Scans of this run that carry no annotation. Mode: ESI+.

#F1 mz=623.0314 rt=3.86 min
623.032,1.00
540.003,0.83
558.014,0.27
477.984,0.27
475.988,0.18
393.960,0.15
455.980,0.15
415.964,0.13
541.006,0.09
413.967,0.09
331.939,0.08
351.946,0.07
289.926,0.05
559.021,0.05
457.977,0.05
478.981,0.04

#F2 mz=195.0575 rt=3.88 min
138.026,1.00
195.058,0.33
110.023,0.22
122.998,0.13
132.916,0.07
150.930,0.06
139.028,0.06
83.007,0.05
111.009,0.04
108.993,0.03
124.001,0.02

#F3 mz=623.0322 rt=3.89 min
623.032,1.00
540.002,0.84
477.982,0.32
558.013,0.30
475.988,0.19
455.980,0.14
393.960,0.14
415.964,0.13
541.004,0.10
331.938,0.09
413.967,0.08
351.947,0.07
289.924,0.06
457.975,0.05

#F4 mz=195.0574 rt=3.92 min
138.026,1.00
195.058,0.29
110.025,0.24
122.999,0.13
132.916,0.08
83.006,0.08
139.030,0.05
150.932,0.04
108.993,0.04
68.986,0.02

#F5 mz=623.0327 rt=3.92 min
623.032,1.00
540.003,0.69
477.983,0.30
558.015,0.25
393.959,0.15
475.987,0.15
455.979,0.12
413.966,0.10
415.964,0.08
541.004,0.07
331.938,0.07
351.949,0.05
289.923,0.05
457.975,0.04
353.943,0.04
478.984,0.04

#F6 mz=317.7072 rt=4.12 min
149.021,1.00
104.985,0.17
110.025,0.12
292.970,0.11
98.925,0.11
129.062,0.09
156.980,0.06
195.059,0.05
274.951,0.05
150.025,0.05

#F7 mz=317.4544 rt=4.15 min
149.021,1.00
104.986,0.32
292.965,0.13
150.024,0.13
129.061,0.09
98.924,0.08
121.056,0.06
256.948,0.06
256.145,0.05
252.945,0.05
195.109,0.05
234.938,0.04
86.040,0.04
172.982,0.04
183.117,0.04
251.053,0.04

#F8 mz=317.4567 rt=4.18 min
149.021,1.00
104.987,0.27
292.970,0.20
150.027,0.12
216.928,0.09
234.940,0.09
274.956,0.09
123.072,0.07
176.116,0.06
211.122,0.06
255.012,0.06

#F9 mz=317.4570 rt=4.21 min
149.021,1.00
104.985,0.19
274.955,0.13
129.058,0.13
98.925,0.13
292.970,0.12
150.023,0.12
252.945,0.09
256.242,0.08
110.026,0.08
194.967,0.07
183.119,0.06
234.936,0.06
211.128,0.05
252.923,0.05

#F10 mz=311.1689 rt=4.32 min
209.089,1.00
153.017,0.22
237.088,0.21
210.092,0.19
191.077,0.12
110.997,0.10
181.089,0.09
149.022,0.05
125.017,0.04
181.019,0.04
192.081,0.04
107.000,0.03
108.981,0.03
163.078,0.03
111.034,0.03
104.987,0.03
105.022,0.03
94.999,0.02

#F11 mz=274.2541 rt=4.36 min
274.255,1.00
256.243,0.28
88.022,0.12
98.925,0.07
106.040,0.07
116.939,0.05
102.043,0.03
94.027,0.03
70.007,0.03
134.953,0.02
230.223,0.02

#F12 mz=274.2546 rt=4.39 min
274.255,1.00
256.240,0.22
106.038,0.16
98.925,0.08
102.043,0.06
195.057,0.05
88.021,0.04
212.208,0.04
132.916,0.04
70.007,0.03

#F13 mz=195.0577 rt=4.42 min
138.026,1.00
110.025,0.24
195.058,0.21
122.999,0.13
139.028,0.09
83.006,0.08
150.931,0.05
132.915,0.03
108.993,0.03
111.030,0.03
70.899,0.02

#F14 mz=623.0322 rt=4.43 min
623.033,1.00
540.004,0.77
477.983,0.30
558.016,0.29
475.989,0.16
455.981,0.15
415.965,0.12
393.962,0.12
413.968,0.10
541.007,0.09
331.938,0.06
351.945,0.05
478.985,0.04
289.922,0.04

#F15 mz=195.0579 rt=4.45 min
138.026,1.00
195.058,0.28
110.024,0.23
122.998,0.13
139.028,0.08
150.931,0.08
83.006,0.07
68.986,0.06
132.918,0.04
96.990,0.02

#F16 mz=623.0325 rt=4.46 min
623.032,1.00
540.003,0.78
558.015,0.29
477.983,0.28
455.981,0.15
475.989,0.15
393.959,0.14
415.965,0.11
413.967,0.11
331.937,0.08
541.004,0.08
457.978,0.05
289.926,0.05
478.984,0.05
351.948,0.04

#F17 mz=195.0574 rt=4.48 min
138.026,1.00
195.059,0.23
110.024,0.22
122.998,0.12
68.985,0.04
83.006,0.04
108.993,0.04
139.029,0.04
132.916,0.04
150.932,0.03

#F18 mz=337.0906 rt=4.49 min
337.089,1.00
98.927,0.50
110.024,0.46
292.965,0.43
274.952,0.30
116.940,0.29
256.943,0.25
335.205,0.19
234.940,0.17
185.098,0.15
134.939,0.15
179.075,0.15

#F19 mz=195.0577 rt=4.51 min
138.026,1.00
195.058,0.33
110.025,0.31
122.999,0.13
132.916,0.07
83.006,0.05
108.992,0.04
150.930,0.04
139.029,0.04
72.879,0.03
90.894,0.02
173.951,0.02
142.911,0.02

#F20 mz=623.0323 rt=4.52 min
623.032,1.00
540.003,0.82
477.983,0.31
558.013,0.31
475.989,0.18
455.980,0.14
393.960,0.14
413.968,0.12
415.965,0.10
541.003,0.08
331.939,0.07
351.948,0.06
457.974,0.06
395.956,0.04
353.940,0.04

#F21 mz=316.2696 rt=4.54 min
149.022,1.00
104.985,0.24
98.925,0.15
150.027,0.09
292.968,0.09
135.077,0.09
109.056,0.08
120.035,0.07
91.004,0.07
95.036,0.05
76.875,0.05
274.954,0.05

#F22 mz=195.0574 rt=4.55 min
138.026,1.00
195.058,0.31
110.025,0.24
123.000,0.11
139.028,0.06
150.932,0.06
132.916,0.04
108.992,0.03
80.988,0.03
83.008,0.02
94.997,0.02
111.025,0.02
90.895,0.02

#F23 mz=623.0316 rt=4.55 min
623.031,1.00
540.003,0.74
477.984,0.30
558.014,0.21
475.989,0.15
455.980,0.14
393.960,0.14
415.963,0.10
413.967,0.09
331.941,0.09
541.005,0.09
289.924,0.05
351.946,0.04

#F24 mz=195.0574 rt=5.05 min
138.026,1.00
195.057,0.24
110.023,0.21
122.999,0.09
150.930,0.07
139.031,0.05
83.005,0.04
132.916,0.04
108.991,0.03
111.026,0.03
111.008,0.02

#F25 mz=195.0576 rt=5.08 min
138.025,1.00
110.024,0.27
195.058,0.24
83.007,0.13
123.000,0.12
139.028,0.07
150.932,0.07
108.993,0.05
68.986,0.03
132.915,0.03

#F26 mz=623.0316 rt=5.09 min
623.031,1.00
540.003,0.82
477.984,0.33
558.013,0.26
475.987,0.15
393.961,0.13
455.982,0.12
413.966,0.10
415.965,0.10
541.006,0.07
351.947,0.06
331.937,0.06
289.923,0.06
457.977,0.05
353.939,0.04
290.908,0.04

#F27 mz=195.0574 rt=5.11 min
138.026,1.00
110.024,0.22
195.057,0.19
122.999,0.11
83.006,0.09
108.992,0.06
139.029,0.06
150.932,0.02

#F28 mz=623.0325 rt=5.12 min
623.032,1.00
540.002,0.82
477.983,0.32
558.015,0.25
475.986,0.16
393.961,0.15
415.963,0.14
455.980,0.14
331.938,0.10
413.968,0.09
541.006,0.08
351.949,0.07
457.983,0.05
289.924,0.05
559.023,0.04
478.991,0.04

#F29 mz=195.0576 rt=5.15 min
138.026,1.00
110.025,0.27
195.058,0.25
122.999,0.16
139.029,0.10
83.007,0.08
150.931,0.05
108.992,0.03
132.919,0.03
168.943,0.02

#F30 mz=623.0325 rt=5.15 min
623.032,1.00
540.003,0.84
477.986,0.29
558.014,0.29
475.986,0.19
393.962,0.17
455.979,0.15
415.964,0.15
413.967,0.13
331.939,0.09
541.005,0.07
289.925,0.06
353.944,0.05
351.943,0.04
457.974,0.04
291.919,0.04

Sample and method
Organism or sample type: Akkermansia muciniphila
Instrument: impact HD
Study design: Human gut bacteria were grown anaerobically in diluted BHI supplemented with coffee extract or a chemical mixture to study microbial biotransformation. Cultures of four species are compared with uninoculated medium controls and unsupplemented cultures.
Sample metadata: extract: 50% methanol-water; strain: ATCC BAA-835; medium: diluted BHI; setting: anaerobic; treatment: coffee extract; time: 48 h
Data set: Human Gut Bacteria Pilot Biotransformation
